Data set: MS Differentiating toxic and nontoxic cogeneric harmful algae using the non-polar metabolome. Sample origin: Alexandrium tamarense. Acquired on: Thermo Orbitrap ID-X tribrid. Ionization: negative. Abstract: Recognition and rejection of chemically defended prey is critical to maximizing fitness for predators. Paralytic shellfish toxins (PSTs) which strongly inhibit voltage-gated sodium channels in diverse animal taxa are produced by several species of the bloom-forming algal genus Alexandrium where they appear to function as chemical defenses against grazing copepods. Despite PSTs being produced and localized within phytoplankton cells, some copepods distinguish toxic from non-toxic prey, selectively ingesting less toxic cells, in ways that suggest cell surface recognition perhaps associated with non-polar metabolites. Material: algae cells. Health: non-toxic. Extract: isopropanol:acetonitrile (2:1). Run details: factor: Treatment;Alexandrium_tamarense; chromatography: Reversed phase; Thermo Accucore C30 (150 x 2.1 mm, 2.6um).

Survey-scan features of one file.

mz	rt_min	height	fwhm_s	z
1033.575	2.60	2.2e5	3	1
460.366	2.60	1.9e5	4	-
894.541	2.60	1.9e5	4	-
831.490	2.60	1.6e5	4	-
299.259	2.60	1.6e5	4	-
890.601	2.60	1.6e5	4	1
785.449	2.60	1.5e5	3	-
767.511	2.60	1.4e5	3	1
868.507	2.60	1.1e5	4	-
495.443	2.60	9.7e4	3	-
869.575	2.60	8.6e4	8	-
896.539	2.60	8.5e4	3	-
425.400	2.60	8.3e4	2	-
767.451	2.61	3.9e5	4	1
475.328	2.61	3.9e5	3	-
619.345	2.61	2.7e5	3	-
1162.920	2.61	2.5e5	5	1
573.355	2.61	1.9e5	2	-
896.590	2.61	1.3e5	3	1
786.450	2.61	1.3e5	4	-
590.427	2.61	1.1e5	2	-
453.395	2.61	9.0e4	2	-
375.315	2.62	3.8e5	3	1
159.975	2.62	2.8e5	3	-
499.322	2.62	2.3e5	2	-
853.580	2.62	2.1e5	4	1
477.344	2.62	1.8e5	3	-
655.396	2.62	1.5e5	6	-
855.559	2.62	1.4e5	4	-
683.428	2.62	1.1e5	4	-
750.408	2.63	4.1e5	3	1
1905.050	2.63	3.8e5	5	-
897.570	2.63	2.6e5	6	1
667.396	2.63	1.8e5	4	-
773.448	2.63	1.7e5	4	-
911.585	2.63	1.5e5	12	-
667.479	2.63	9.7e4	6	-
729.178	2.63	8.8e4	2	-
1014.535	2.64	3.9e5	2	1
664.479	2.64	3.4e5	4	1
1688.959	2.64	1.3e5	2	-
739.418	2.64	1.2e5	4	-
927.581	2.64	1.2e5	4	-
886.554	2.64	8.7e4	6	-
771.425	2.64	8.2e4	7	-
993.524	2.65	2.8e5	2	-
1911.082	2.65	2.2e5	4	-
756.478	2.65	1.4e5	3	-
930.513	2.65	1.3e5	4	-
244.011	2.65	9.2e4	5	-
992.522	2.66	3.6e5	6	1
1185.768	2.66	2.5e5	3	1
255.233	2.66	2.1e5	6	-
985.278	2.66	1.2e5	4	-
173.436	2.67	3.2e5	6	-
721.420	2.67	2.9e5	6	1
788.485	2.67	2.5e5	4	-
905.531	2.67	1.7e5	4	1
673.344	2.67	1.2e5	4	-
902.549	2.68	1.6e5	4	-
755.474	2.68	1.6e5	5	-
929.515	2.68	1.6e5	6	-
837.548	2.68	1.5e5	3	-
1092.517	2.68	1.2e5	4	-
992.485	2.68	1.0e5	4	-
701.402	2.68	7.9e4	6	-
981.582	2.69	2.9e5	4	1
966.916	2.69	2.1e5	4	-
984.261	2.69	2.0e5	5	-
860.376	2.69	1.6e5	4	-
597.391	2.69	1.5e5	6	-
838.552	2.69	1.4e5	5	-
959.009	2.69	1.3e5	4	-
686.410	2.69	8.9e4	4	-
465.305	2.70	4.3e5	4	-
748.429	2.70	3.2e5	4	1
687.448	2.70	1.9e5	5	-
909.570	2.70	1.5e5	3	-
699.420	2.70	1.3e5	2	-
409.311	2.71	1.5e5	2	-
770.470	2.71	1.1e5	3	-
1046.529	2.71	1.0e5	7	-
681.458	2.71	9.4e4	3	-
719.453	2.71	3.0e5	4	1
676.464	2.71	2.7e5	3	1
669.458	2.71	1.7e5	3	-
762.409	2.71	1.5e5	3	-
627.401	2.71	1.3e5	3	-
281.249	2.71	9.9e4	3	-
1974.052	2.71	8.4e4	7	-
159.975	2.72	5.0e5	3	-
1303.671	2.72	4.5e5	3	1
522.381	2.72	4.4e5	3	1
869.575	2.72	2.9e5	4	1
734.414	2.72	2.9e5	4	1
685.407	2.72	2.6e5	6	-
1295.823	2.72	2.4e5	2	-
839.520	2.72	2.4e5	6	1
1012.929	2.72	2.1e5	3	-
943.612	2.72	2.0e5	4	1
853.478	2.72	1.9e5	4	1
156.981	2.72	1.4e5	3	-
643.396	2.72	1.4e5	4	-
669.412	2.72	1.3e5	2	-
922.570	2.72	1.2e5	3	-
576.430	2.72	1.2e5	2	-
1212.916	2.72	1.2e5	9	-
867.559	2.72	1.0e5	3	-
475.328	2.72	9.1e4	2	-
671.453	2.72	8.2e4	2	-
841.580	2.73	4.8e5	3	1
732.434	2.73	4.7e5	3	1
774.516	2.73	4.6e5	3	1
395.275	2.73	4.5e5	2	-
670.472	2.73	3.8e5	3	1
836.532	2.73	3.5e5	3	1
341.269	2.73	3.2e5	2	-
913.601	2.73	2.9e5	3	1
809.449	2.73	2.3e5	3	1
997.501	2.73	2.0e5	2	-
562.338	2.73	1.8e5	2	-
457.298	2.73	1.8e5	2	-
775.477	2.73	1.6e5	2	-
839.564	2.73	1.5e5	4	-
715.418	2.73	1.4e5	8	-
932.590	2.73	1.3e5	3	-
857.506	2.73	1.2e5	5	-
745.512	2.73	1.2e5	3	-
713.402	2.73	1.2e5	4	-
681.412	2.73	1.2e5	3	-
683.390	2.73	1.2e5	3	-
869.506	2.73	1.2e5	11	1
649.408	2.73	1.2e5	2	-
327.233	2.73	1.1e5	10	-
551.469	2.73	1.0e5	3	-
927.617	2.73	1.0e5	3	-
898.554	2.73	1.0e5	4	-
856.599	2.73	9.9e4	3	-
1131.754	2.74	5.1e5	2	1
738.457	2.74	3.4e5	3	1
637.386	2.74	3.3e5	4	1
668.511	2.74	3.2e5	3	1
757.466	2.74	2.5e5	2	-
776.424	2.74	1.6e5	3	-
443.368	2.74	1.5e5	2	-
727.418	2.74	1.2e5	3	-
1143.633	2.74	1.1e5	2	-
682.472	2.74	1.0e5	2	-
731.413	2.74	8.2e4	3	-
192.989	2.74	8.1e4	4	-
507.222	2.75	3.7e5	3	-
1565.931	2.75	1.7e5	3	-
878.591	2.75	1.6e5	7	-
156.066	2.75	9.5e4	12	-
861.593	2.77	3.9e5	7	1
804.925	2.77	3.7e5	4	-
818.083	2.77	3.3e5	4	-
509.277	2.77	2.0e5	3	-
698.410	2.77	1.8e5	13	-
824.313	2.77	1.8e5	4	-
798.911	2.77	1.7e5	2	-
819.098	2.77	1.6e5	3	-
805.916	2.77	1.6e5	4	-
739.470	2.77	1.5e5	6	-
696.488	2.77	1.3e5	3	-
858.509	2.77	1.2e5	5	-
323.013	2.77	9.7e4	7	-
355.019	2.77	8.0e4	8	-
897.570	2.78	2.0e5	7	-
202.993	2.78	1.9e5	4	-
783.506	2.78	1.6e5	6	-
924.451	2.78	1.2e5	4	-
911.458	2.78	9.5e4	3	-
914.387	2.78	8.0e4	4	-
173.435	2.79	4.4e5	5	-
1531.925	2.79	4.1e5	4	-
858.574	2.79	2.6e5	6	-
766.448	2.79	1.9e5	3	1
1644.057	2.79	1.7e5	4	-
671.428	2.79	1.5e5	6	-
273.187	2.79	1.5e5	4	-
1567.902	2.79	1.1e5	5	1
367.264	2.79	1.0e5	9	-
697.407	2.80	4.1e5	8	-
623.452	2.80	3.5e5	7	1
866.470	2.80	2.2e5	4	1
683.427	2.80	1.9e5	7	1
798.916	2.80	1.4e5	3	-
1141.618	2.80	1.2e5	3	-
682.526	2.81	3.7e5	5	1
913.584	2.81	2.1e5	2	1
837.460	2.81	2.0e5	3	-
923.447	2.81	1.9e5	5	-
851.564	2.81	1.6e5	13	-
299.099	2.81	1.6e5	6	-
1645.920	2.81	1.3e5	5	-
851.550	2.81	1.2e5	2	-
745.428	2.81	1.0e5	3	-
721.469	2.82	4.3e5	5	1
847.521	2.82	3.0e5	3	-
666.495	2.82	2.8e5	4	1
800.533	2.82	2.3e5	3	1
637.432	2.82	2.1e5	3	-
805.525	2.82	1.9e5	4	-
1013.549	2.82	1.8e5	3	1
683.474	2.82	1.7e5	5	-
541.412	2.82	1.4e5	2	-
835.467	2.82	1.2e5	3	-
689.463	2.82	1.2e5	6	-
831.526	2.82	1.1e5	2	-
908.481	2.82	1.0e5	4	-
780.473	2.82	8.3e4	2	-
855.595	2.83	3.5e5	3	1
915.598	2.83	1.7e5	3	1
967.666	2.83	1.7e5	2	1
881.575	2.83	1.5e5	3	-
667.421	2.83	1.4e5	3	-
757.465	2.83	1.3e5	4	-
839.458	2.83	1.1e5	5	-
345.104	2.83	9.2e4	3	-
1771.034	2.83	3.5e5	3	-
723.423	2.83	1.6e5	3	-
869.611	2.83	1.3e5	5	-
825.471	2.83	1.3e5	7	-
695.391	2.83	1.3e5	9	-
820.475	2.83	1.1e5	14	-
868.486	2.84	3.0e5	6	-
664.479	2.84	1.4e5	3	-
1569.961	2.84	1.1e5	3	-
1631.029	2.84	9.8e4	2	-
788.486	2.85	5.1e5	5	-
931.689	2.85	3.7e5	4	1
1117.543	2.85	1.2e5	7	-
1962.132	2.86	4.9e5	5	1
1535.955	2.86	3.6e5	2	1
275.202	2.86	2.1e5	4	-
1571.932	2.86	1.7e5	4	1
963.471	2.86	1.6e5	3	-
1073.559	2.86	1.5e5	7	-
993.536	2.87	5.3e5	6	1
839.564	2.87	5.0e5	5	1
806.452	2.87	4.6e5	6	-
806.916	2.87	3.7e5	4	-
820.124	2.87	3.3e5	4	-
727.454	2.87	3.2e5	3	-
1726.041	2.87	3.1e5	4	1
768.465	2.87	2.4e5	2	-
655.397	2.87	1.9e5	5	-
861.482	2.87	1.8e5	4	1
800.884	2.87	1.7e5	3	-
641.417	2.87	1.6e5	5	-
821.138	2.87	1.6e5	3	-
203.497	2.87	1.6e5	4	-
807.907	2.87	1.5e5	4	-
826.376	2.87	1.4e5	5	-
1851.111	2.87	1.2e5	7	-
1535.958	2.88	4.7e5	2	1
443.248	2.88	3.1e5	4	-
590.445	2.88	2.8e5	4	-
1916.126	2.88	2.0e5	4	1
724.500	2.88	1.4e5	5	-
173.436	2.89	5.0e5	7	-
957.559	2.89	4.0e5	5	1
911.499	2.89	3.7e5	4	-
723.436	2.89	3.1e5	5	-
911.586	2.89	3.0e5	4	1
761.487	2.89	1.4e5	6	-
913.473	2.89	1.2e5	4	-
843.490	2.89	1.2e5	4	-
869.489	2.89	1.1e5	3	-
580.339	2.90	4.2e5	4	1
680.511	2.90	4.0e5	4	1
912.502	2.90	3.8e5	4	-
665.381	2.90	2.7e5	4	1
663.365	2.90	2.1e5	4	-
728.457	2.90	2.1e5	6	-
682.490	2.90	2.0e5	3	-
945.480	2.90	1.6e5	6	-
1118.545	2.90	1.6e5	6	-
910.497	2.90	1.5e5	5	-
913.405	2.90	1.5e5	4	-
841.474	2.90	1.4e5	6	-
673.407	2.90	1.3e5	8	-
925.463	2.91	2.8e5	6	-
763.480	2.91	2.4e5	8	-
1365.976	2.91	1.9e5	64	-
725.440	2.91	1.7e5	6	-
1265.983	2.91	1.5e5	15	-
651.401	2.91	9.7e4	3	-
1027.564	2.92	4.5e5	4	1
462.359	2.92	2.7e5	5	-
1032.546	2.92	2.2e5	3	-
833.484	2.92	1.8e5	2	1
803.197	2.92	1.5e5	3	-
795.406	2.92	1.2e5	2	-
639.448	2.93	4.8e5	3	1
487.395	2.93	4.2e5	3	1
679.396	2.93	2.6e5	6	1
669.437	2.93	2.5e5	3	-
950.601	2.93	1.6e5	3	1
678.495	2.93	1.4e5	5	-
888.502	2.93	1.1e5	5	-
847.521	2.93	1.1e5	8	-
327.233	2.93	1.0e5	22	-
623.370	2.93	9.0e4	3	-
709.407	2.93	8.8e4	5	-
772.491	2.94	2.4e5	4	1
1262.914	2.94	1.6e5	3	-
1633.044	2.94	1.4e5	3	1
423.007	2.94	1.4e5	3	-
747.485	2.94	1.3e5	6	-
523.474	2.94	1.1e5	4	-
437.023	2.94	1.0e5	5	-
1047.552	2.94	1.0e5	3	1
894.550	2.94	8.9e4	10	-
483.009	2.94	8.5e4	5	-
569.022	2.94	8.5e4	4	-
895.590	2.94	2.5e5	4	1
898.627	2.94	1.6e5	3	-
1016.551	2.94	1.4e5	4	-
259.002	2.94	1.3e5	6	-
825.415	2.94	1.2e5	3	1
871.406	2.94	1.1e5	2	-
781.752	2.95	3.1e5	3	1
481.363	2.95	2.2e5	3	-
299.099	2.95	2.1e5	11	-
770.543	2.95	1.6e5	4	-
932.551	2.95	1.1e5	3	1
778.457	2.95	9.8e4	3	-
337.029	2.95	9.6e4	4	-
876.563	2.95	9.3e4	3	-
806.564	2.96	4.1e5	3	1
527.353	2.96	3.3e5	3	1
403.346	2.96	3.1e5	3	1
764.532	2.96	2.5e5	3	1
465.432	2.96	2.4e5	4	1
623.453	2.96	2.4e5	4	1
887.499	2.96	1.9e5	5	-
341.004	2.96	1.7e5	4	-
308.998	2.96	1.5e5	3	-
159.975	2.96	1.5e5	5	-
1002.690	2.96	1.4e5	3	1
1212.916	2.96	1.2e5	18	-
794.490	2.96	1.1e5	7	-
664.479	2.96	1.1e5	4	-
787.522	2.96	1.0e5	4	-
204.989	2.96	1.0e5	6	-
241.011	2.96	9.3e4	5	-
276.992	2.96	9.2e4	14	-
741.434	2.96	9.2e4	7	-
746.414	2.96	9.1e4	3	-
519.027	2.96	8.8e4	4	-
601.029	2.96	8.5e4	18	-
453.359	2.96	8.4e4	6	-
1160.539	2.96	8.3e4	2	-
769.465	2.97	3.9e5	3	1
883.483	2.97	2.7e5	3	1
667.396	2.97	1.6e5	3	1
926.601	2.97	1.5e5	4	1
345.104	2.97	1.2e5	10	-
677.381	2.97	1.1e5	3	-
1162.920	2.97	9.4e4	15	-
929.473	2.97	8.8e4	3	-
903.473	2.97	8.2e4	3	1
975.471	2.97	8.1e4	2	-
814.548	2.98	2.8e5	4	1
827.496	2.98	2.0e5	4	1
1609.992	2.98	1.6e5	4	-
776.532	2.98	9.7e4	3	-
655.413	2.98	9.1e4	6	-
696.506	2.99	3.3e5	4	1
856.485	2.99	3.1e5	4	1
668.511	2.99	1.1e5	4	-
495.443	2.99	1.0e5	2	-
686.477	2.99	9.8e4	4	-
865.492	2.99	8.9e4	4	1
793.490	3.00	1.8e5	3	-
828.518	3.00	1.7e5	4	1
832.615	3.00	8.5e4	4	-
705.429	3.01	3.9e5	6	1
860.590	3.01	3.7e5	11	-
796.559	3.01	2.3e5	4	1
1052.536	3.01	2.1e5	3	1
346.177	3.01	1.6e5	4	-
695.510	3.01	1.3e5	6	1
535.474	3.01	1.1e5	4	-
1588.992	3.01	1.1e5	3	-
1701.982	3.01	1.1e5	3	1
826.534	3.01	1.0e5	4	-
301.217	3.01	1.0e5	4	-
1675.975	3.01	9.8e4	3	1
1068.532	3.01	9.6e4	3	-
940.513	3.02	5.2e5	3	1
905.471	3.02	2.5e5	4	1
941.516	3.02	1.8e5	3	-
883.627	3.02	1.7e5	3	1
170.833	3.02	1.6e5	3	-
618.458	3.02	1.3e5	4	-
1776.005	3.02	1.3e5	3	1
846.461	3.02	8.7e4	3	-
